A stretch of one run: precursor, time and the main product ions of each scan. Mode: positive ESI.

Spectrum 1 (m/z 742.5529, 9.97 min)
m/e = 95.0884, 109.1037, 135.1211, 184.0776, 265.2592, 306.2845, 308.3015, 309.2859, 339.2982, 601.5331, 602.5353, 603.5445, 604.5504, 605.5632, 606.5670, 739.4787
Intensity = 53, 42, 52, 496, 66, 42, 53, 154, 41, 1000, 417, 260, 89, 427, 120, 53

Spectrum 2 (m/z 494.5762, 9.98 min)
m/e = 227.1382, 267.1687, 293.1830, 458.1719, 482.3510, 483.3570, 484.3662, 492.5597, 494.5763
Intensity = 47, 31, 22, 24, 546, 191, 24, 48, 1000

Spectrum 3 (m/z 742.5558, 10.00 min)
m/e = 184.0781, 265.2589, 306.2880, 308.3006, 309.2868, 601.5323, 602.5354, 603.5455, 604.5509, 605.5636, 606.5650, 739.4829
Intensity = 483, 63, 42, 47, 144, 1000, 434, 304, 83, 450, 114, 41

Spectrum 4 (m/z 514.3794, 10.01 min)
m/e = 133.1047, 202.1271, 228.1425, 240.1469, 250.1308, 251.1329, 252.1431, 253.1477, 264.1445, 265.1462, 266.1602, 296.1734, 297.1732, 482.3464, 514.3774
Intensity = 67, 176, 54, 51, 48, 43, 956, 105, 1000, 186, 189, 474, 62, 54, 141

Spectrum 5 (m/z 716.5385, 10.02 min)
m/e = 89.0641, 177.1169, 184.0778, 185.0787, 239.2429, 262.2586, 263.2564, 283.2662, 306.2863, 309.2881, 337.2802, 516.4901, 575.5162, 576.5186, 577.5239, 599.5199, 713.4893, 714.4641, 714.5371
Intensity = 40, 41, 1000, 66, 50, 115, 40, 64, 43, 57, 63, 41, 793, 268, 109, 63, 66, 50, 46

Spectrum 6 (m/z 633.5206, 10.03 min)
m/e = 95.0867, 127.1151, 155.1475, 183.1791, 184.1860, 211.2095, 309.2864, 310.1869, 316.1568, 383.3229, 384.3254, 385.3300, 405.3086, 406.3145, 411.3575, 412.3591, 413.3616, 433.3379, 434.3449, 439.3874, 440.3903, 461.3688, 462.3744, 467.4203, 468.4223, 469.4331, 489.4055, 490.4036, 630.0865, 630.4284, 630.4910, 630.9025, 631.4185, 631.4496, 631.9110, 633.5188
Intensity = 14, 37, 17, 46, 11, 19, 34, 7, 18, 92, 34, 12, 50, 8, 142, 46, 16, 81, 24, 48, 15, 23, 13, 76, 31, 9, 35, 12, 7, 20, 8, 8, 27, 29, 16, 1000

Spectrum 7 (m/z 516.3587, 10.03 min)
m/e = 133.1032, 228.1444, 250.1272, 251.1351, 252.1447, 253.1483, 264.1441, 265.1487, 266.1608, 267.1628, 296.1710, 297.1742, 310.1852, 460.3326, 514.3803
Intensity = 40, 42, 52, 82, 912, 224, 1000, 222, 166, 68, 523, 126, 41, 95, 168

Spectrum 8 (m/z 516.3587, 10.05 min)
m/e = 133.1042, 251.1354, 252.1438, 253.1483, 264.1445, 265.1485, 266.1596, 296.1718, 297.1761, 482.3544, 514.3821
Intensity = 58, 68, 978, 154, 1000, 198, 187, 503, 107, 54, 73

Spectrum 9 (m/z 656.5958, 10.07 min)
m/e = 184.0761, 218.1610, 255.2398, 309.2828, 310.2892, 383.3236, 411.3555, 412.3626, 467.4257, 653.4721, 653.9293, 654.4338, 654.4767, 654.9321
Intensity = 115, 627, 76, 552, 334, 156, 235, 67, 99, 1000, 152, 506, 703, 211

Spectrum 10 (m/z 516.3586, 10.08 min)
m/e = 133.1043, 251.1362, 252.1440, 253.1474, 264.1441, 265.1473, 266.1599, 296.1713, 297.1741
Intensity = 52, 78, 1000, 183, 982, 199, 171, 417, 110

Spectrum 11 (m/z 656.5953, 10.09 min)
m/e = 133.0894, 183.1784, 218.1592, 219.1625, 281.2501, 309.2867, 310.2880, 383.3185, 411.3521, 427.2486, 439.3851, 467.4232, 653.4338, 653.9187, 654.4357, 654.9201
Intensity = 132, 118, 1000, 119, 97, 584, 277, 128, 167, 163, 132, 138, 403, 135, 482, 208

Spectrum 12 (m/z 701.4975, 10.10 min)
m/e = 184.0773, 185.0805, 279.2749, 309.2859, 337.2816, 338.2860, 339.2970, 364.2681, 563.5153, 600.5133, 601.5267, 633.5192, 698.4684, 699.4810, 701.4933
Intensity = 1000, 41, 59, 124, 262, 75, 223, 57, 67, 61, 62, 59, 59, 124, 504

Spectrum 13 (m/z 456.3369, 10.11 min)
m/e = 133.1037, 145.1058, 157.0929, 176.1103, 185.0892, 186.0952, 187.1034, 188.1105, 198.0957, 199.1026, 200.1113, 202.1276, 203.1316, 210.0945, 212.1127, 213.1186, 224.1134, 225.1178, 226.1281, 227.1336, 238.1277, 240.1432, 242.1611, 251.1366, 252.1430, 253.1496, 266.1601, 267.1660, 292.1750, 426.2894, 427.2932, 428.2943, 440.3062, 441.3123, 442.3166, 456.3367
Intensity = 44, 46, 60, 84, 59, 185, 424, 155, 156, 61, 65, 614, 124, 52, 285, 136, 107, 75, 534, 162, 61, 160, 61, 45, 203, 53, 182, 55, 55, 1000, 350, 48, 63, 209, 88, 901

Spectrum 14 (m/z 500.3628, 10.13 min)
m/e = 121.1052, 214.1275, 220.1409, 227.1360, 230.1522, 256.1754, 267.1668, 280.1728, 293.1839, 308.2102, 482.3522, 483.3576, 484.3571, 498.3836, 500.3670
Intensity = 46, 65, 42, 83, 68, 75, 47, 44, 55, 42, 1000, 578, 143, 634, 199

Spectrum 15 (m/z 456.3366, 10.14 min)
m/e = 133.1039, 157.0931, 174.0951, 176.1116, 185.0882, 186.0956, 187.1034, 188.1100, 198.0961, 199.1022, 200.1108, 202.1276, 203.1306, 210.0952, 212.1120, 213.1186, 224.1120, 225.1185, 226.1279, 227.1322, 238.1286, 240.1437, 251.1349, 252.1440, 253.1486, 266.1598, 267.1652, 292.1762, 426.2888, 427.2929, 428.2958, 440.3062, 441.3121, 442.3156, 456.3364
Intensity = 49, 54, 59, 93, 68, 218, 539, 188, 172, 43, 67, 711, 122, 47, 259, 110, 129, 56, 431, 113, 59, 154, 40, 217, 52, 163, 44, 43, 1000, 357, 45, 58, 170, 52, 599

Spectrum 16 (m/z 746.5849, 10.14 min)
m/e = 133.0905, 135.1203, 184.0780, 185.0813, 265.2580, 267.2757, 308.3029, 309.2861, 310.2945, 339.3021, 341.3112, 575.5164, 601.5306, 602.5338, 603.5462, 604.5526, 605.5630, 606.5677, 607.5698, 743.5001, 744.5063
Intensity = 48, 48, 752, 58, 80, 50, 44, 134, 42, 43, 46, 49, 66, 322, 324, 128, 1000, 469, 79, 129, 76

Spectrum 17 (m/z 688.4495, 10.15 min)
m/e = 184.0778, 309.2857, 310.2949, 382.2248, 404.7564, 437.2438, 463.2740, 633.5164, 635.4047, 678.4662, 684.9714, 685.4651, 685.9644, 686.4766, 688.4464
Intensity = 82, 315, 102, 41, 57, 46, 42, 235, 49, 45, 54, 448, 259, 385, 1000

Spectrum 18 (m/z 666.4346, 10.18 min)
m/e = 109.1032, 183.1775, 255.2357, 281.2542, 309.2852, 349.1982, 365.3479, 383.3192, 389.2219, 389.2589, 393.2195, 411.3578, 467.4168, 574.3475, 575.3597, 613.4271, 623.0615, 653.4246, 663.4449, 663.9514, 664.4550, 666.4318
Intensity = 55, 76, 53, 143, 314, 60, 82, 122, 55, 78, 142, 147, 66, 54, 79, 52, 80, 62, 400, 337, 439, 1000

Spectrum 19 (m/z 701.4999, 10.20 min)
m/e = 184.0775, 185.0821, 309.2862, 310.2892, 337.2809, 338.2868, 339.2970, 364.2710, 559.5106, 563.5194, 600.5233, 601.5306, 633.5167, 698.4710, 698.9643, 699.4827, 701.4962
Intensity = 1000, 41, 173, 41, 486, 134, 196, 105, 47, 73, 96, 75, 50, 65, 55, 168, 725

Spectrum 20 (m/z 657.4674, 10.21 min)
m/e = 133.0907, 184.0805, 307.2719, 309.2855, 310.2946, 355.2980, 383.3295, 411.3569, 467.4212, 653.9319, 654.4493, 654.9418, 655.4521, 655.9333, 657.4672
Intensity = 32, 31, 45, 118, 38, 32, 65, 36, 64, 33, 46, 48, 245, 41, 1000

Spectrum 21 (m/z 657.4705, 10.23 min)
m/e = 89.0623, 183.1770, 184.0799, 281.2589, 307.2669, 309.2862, 383.3242, 393.2278, 411.3540, 465.4040, 467.4149, 654.4362, 654.9356, 655.4553, 657.4675
Intensity = 23, 31, 34, 31, 37, 108, 40, 33, 31, 30, 55, 47, 35, 212, 1000

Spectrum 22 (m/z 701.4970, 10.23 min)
m/e = 184.0780, 185.0791, 309.2874, 310.2906, 337.2799, 338.2838, 339.2991, 364.2726, 559.5190, 563.5148, 600.5169, 601.5251, 602.5327, 633.5222, 698.4678, 698.9605, 699.4778, 701.4958
Intensity = 1000, 45, 115, 42, 291, 73, 140, 50, 52, 64, 81, 83, 40, 54, 109, 71, 171, 496

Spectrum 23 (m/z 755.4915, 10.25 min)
m/e = 184.0772, 309.2867, 481.2707, 751.9999, 752.5096, 753.0128, 753.5165, 755.4942
Intensity = 1000, 225, 51, 40, 83, 84, 42, 486

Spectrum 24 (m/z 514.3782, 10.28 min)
m/e = 95.0888, 107.0883, 109.1033, 119.0879, 121.1053, 131.0901, 133.1046, 134.1072, 147.1211, 161.1380, 163.1160, 187.1518, 189.1676, 190.1693, 202.1252, 219.1798, 220.1833, 258.1546, 266.1586, 268.1754, 278.1615, 279.1655, 280.1769, 292.1776, 293.1822, 294.1908, 295.1953, 306.1935, 338.2216, 346.2240, 360.2407, 482.3522, 483.3570, 484.3598, 496.3681, 514.3816
Intensity = 131, 49, 79, 211, 137, 65, 1000, 133, 198, 89, 65, 119, 516, 139, 67, 147, 46, 71, 53, 42, 596, 124, 42, 66, 140, 430, 71, 79, 45, 145, 65, 918, 458, 81, 61, 54

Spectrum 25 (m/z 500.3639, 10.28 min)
m/e = 137.0872, 186.0991, 188.1108, 214.1295, 226.1287, 227.1332, 232.1395, 233.1423, 240.1410, 256.1741, 267.1687, 282.1922, 283.1966, 308.2088, 482.3522, 483.3586, 484.3574, 498.3856, 500.3704
Intensity = 155, 41, 42, 104, 42, 55, 1000, 214, 76, 58, 92, 465, 116, 46, 670, 357, 79, 432, 83

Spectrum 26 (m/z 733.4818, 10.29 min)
m/e = 133.0899, 184.0782, 185.0821, 309.2865, 310.2885, 393.2174, 437.2431, 481.2793, 589.5307, 590.5391, 591.5442, 592.5491, 722.4940, 729.9940, 730.4935, 731.0020, 731.5026, 733.4818
Intensity = 58, 1000, 49, 260, 60, 46, 46, 47, 254, 139, 166, 56, 43, 64, 136, 122, 106, 755

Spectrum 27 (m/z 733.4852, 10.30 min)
m/e = 133.0896, 184.0775, 185.0807, 309.2855, 310.2880, 393.2175, 589.5334, 590.5361, 591.5480, 592.5527, 729.9974, 730.4991, 731.0009, 731.5071, 733.4809
Intensity = 43, 1000, 73, 167, 51, 49, 241, 151, 142, 71, 64, 180, 119, 125, 666

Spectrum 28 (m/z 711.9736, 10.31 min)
m/e = 89.0637, 133.0885, 177.1148, 184.0783, 185.0780, 186.0810, 283.2681, 305.1638, 309.2875, 310.2920, 349.1895, 361.2259, 373.2557, 374.2628, 391.2756, 393.2169, 405.2515, 437.2469, 481.2666, 568.3468, 575.5144, 599.5256, 613.4585, 614.4407, 657.4778, 658.4420, 696.4345, 700.4824, 700.9796, 701.4974, 708.4896, 708.9885, 709.4891, 709.9550, 710.4678, 711.9703
Intensity = 37, 52, 46, 371, 121, 39, 55, 39, 369, 92, 118, 41, 46, 45, 50, 175, 38, 143, 48, 58, 249, 48, 43, 39, 78, 85, 42, 42, 88, 62, 216, 307, 130, 51, 210, 1000

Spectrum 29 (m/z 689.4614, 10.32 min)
m/e = 133.0894, 184.0781, 227.2055, 255.2315, 283.2710, 305.1580, 305.2572, 309.2846, 310.2884, 339.2971, 347.2415, 349.1940, 383.2426, 391.2740, 393.2191, 437.2469, 546.3438, 546.8444, 575.5106, 633.5260, 634.5297, 636.9218, 657.4684, 658.4772, 677.4102, 678.4640, 678.9658, 679.4627, 685.9767, 686.4016, 686.4694, 686.9771, 687.4789, 687.5563, 687.9418, 689.4570
Intensity = 47, 70, 70, 25, 32, 38, 41, 336, 100, 77, 37, 95, 45, 26, 78, 67, 52, 36, 33, 86, 35, 43, 54, 33, 47, 38, 46, 30, 61, 40, 280, 169, 189, 43, 51, 1000

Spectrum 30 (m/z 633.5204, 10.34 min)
m/e = 127.1125, 183.1793, 309.2858, 320.2121, 340.1759, 341.1795, 354.2176, 355.2218, 355.2914, 356.2955, 365.1171, 365.2520, 377.2690, 383.3260, 384.3271, 396.2253, 405.3032, 406.3113, 411.3562, 412.3603, 433.3329, 467.4199, 489.4026, 495.4603, 618.4338, 630.4285, 631.4589, 631.9311, 633.5197
Intensity = 31, 43, 166, 33, 96, 27, 23, 33, 94, 27, 25, 30, 37, 96, 53, 23, 84, 40, 122, 64, 40, 63, 44, 38, 32, 81, 119, 27, 1000

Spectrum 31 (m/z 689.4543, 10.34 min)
m/e = 89.0640, 133.0902, 184.0783, 227.2072, 283.2673, 305.1651, 307.2729, 309.2851, 310.2888, 339.2963, 340.3043, 349.1898, 350.1946, 361.2292, 383.2402, 391.2654, 393.2138, 394.2243, 405.2524, 417.2874, 437.2442, 525.3004, 575.5178, 613.4429, 633.5172, 657.4752, 677.4147, 678.4202, 678.4625, 678.9734, 685.9666, 686.4702, 686.9055, 686.9739, 687.4772, 689.4556
Intensity = 32, 23, 38, 28, 19, 33, 22, 237, 65, 47, 21, 82, 18, 21, 20, 19, 90, 26, 32, 18, 42, 19, 22, 47, 60, 44, 21, 23, 24, 26, 61, 192, 18, 120, 122, 1000

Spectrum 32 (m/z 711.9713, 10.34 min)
m/e = 95.0877, 133.0917, 184.0444, 184.0783, 185.0814, 186.0825, 309.2859, 310.2908, 349.1891, 373.2555, 383.2383, 391.2700, 393.2168, 437.2392, 438.2453, 481.2710, 525.2991, 568.8467, 569.4150, 575.5197, 599.5099, 657.4648, 658.4349, 658.9324, 659.4453, 677.4147, 700.4753, 700.9866, 701.4869, 708.4822, 708.9788, 709.4886, 709.5784, 709.9838, 710.4573, 711.9688
Intensity = 42, 41, 38, 481, 233, 50, 311, 94, 68, 48, 37, 42, 92, 73, 40, 101, 45, 41, 41, 147, 89, 61, 36, 50, 42, 50, 46, 58, 90, 208, 179, 240, 37, 80, 109, 1000

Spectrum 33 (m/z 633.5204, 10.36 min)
m/e = 133.0887, 183.1784, 307.2719, 309.2819, 310.2898, 340.1770, 354.2095, 355.2910, 356.2913, 377.2685, 383.3249, 384.3307, 405.3034, 411.3552, 433.3387, 467.4129, 495.4543, 496.4583, 517.4412, 528.3966, 618.4288, 630.4338, 630.9251, 631.4471, 633.5199
Intensity = 30, 30, 45, 105, 32, 28, 28, 88, 27, 56, 82, 28, 48, 91, 40, 34, 72, 49, 37, 54, 34, 106, 61, 180, 1000

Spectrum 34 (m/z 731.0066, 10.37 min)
m/e = 133.0902, 146.9854, 184.0777, 185.0801, 283.2700, 309.2855, 310.2945, 337.2807, 339.2938, 393.2216, 523.4825, 525.2961, 545.4674, 589.5318, 590.5347, 591.5459, 592.5464, 613.4305, 669.4608, 727.4702, 727.5380, 728.5154, 729.4919, 730.9982
Intensity = 54, 102, 1000, 53, 49, 196, 74, 160, 99, 42, 43, 42, 60, 434, 197, 186, 56, 53, 116, 41, 57, 132, 158, 94

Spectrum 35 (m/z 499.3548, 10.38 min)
m/e = 482.3532, 483.3543, 484.3325, 485.3349, 486.3370
Intensity = 352, 151, 1000, 373, 59

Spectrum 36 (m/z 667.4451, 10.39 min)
m/e = 95.0882, 123.1194, 281.2509, 283.2697, 305.1604, 309.2844, 310.2906, 349.1939, 361.2165, 383.2446, 391.2670, 393.2222, 437.2426, 525.3292, 569.4138, 573.4973, 613.4378, 633.3863, 657.4724, 663.9532, 664.1321, 664.4565, 664.9568, 665.4564, 667.4388
Intensity = 32, 34, 35, 32, 53, 300, 56, 95, 38, 31, 39, 102, 60, 30, 46, 42, 55, 64, 47, 103, 34, 271, 203, 117, 1000

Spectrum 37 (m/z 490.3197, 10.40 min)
m/e = 187.1056, 252.1457, 266.1628, 308.2124, 336.2473, 392.3093, 490.3231
Intensity = 57, 90, 84, 51, 57, 56, 1000

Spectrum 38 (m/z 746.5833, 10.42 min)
m/e = 133.0897, 184.0781, 265.2590, 266.2594, 309.2882, 339.2970, 397.2545, 575.5153, 601.5306, 602.5391, 603.5472, 604.5500, 605.5646, 606.5663, 607.5674, 743.5076, 744.0034, 744.4897
Intensity = 69, 517, 80, 43, 167, 56, 59, 87, 44, 209, 279, 109, 1000, 388, 73, 151, 45, 95

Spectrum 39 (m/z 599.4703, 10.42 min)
m/e = 255.2379, 596.4404, 596.9193, 597.4057, 597.9038, 599.4696
Intensity = 22, 23, 18, 74, 25, 1000

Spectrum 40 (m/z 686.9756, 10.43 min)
m/e = 184.0777, 255.2414, 265.2602, 307.2743, 309.2851, 310.2884, 311.3024, 339.2988, 349.1867, 362.2614, 393.2173, 409.1994, 437.2467, 438.2430, 481.2725, 569.4234, 575.5155, 613.4435, 614.4434, 633.5119, 677.4136, 679.4567, 683.4494, 683.4769, 683.5222, 683.9475, 684.4596, 684.9447, 685.4637, 686.9725
Intensity = 121, 241, 142, 219, 842, 194, 130, 546, 125, 139, 607, 130, 326, 171, 246, 133, 158, 188, 302, 138, 164, 122, 133, 169, 178, 171, 207, 128, 1000, 930

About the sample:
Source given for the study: food metagenome
MS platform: maXis
Preparation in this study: Standard ethanol extraction of liquid foods; C18 reversed-phase UHPLC on a Bruker maXis Impact, positive polarity data-dependent MS/MS.
Method: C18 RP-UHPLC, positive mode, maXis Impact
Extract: ethanol
Data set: GFOP - Food - Plate8 normalLQ
Tags: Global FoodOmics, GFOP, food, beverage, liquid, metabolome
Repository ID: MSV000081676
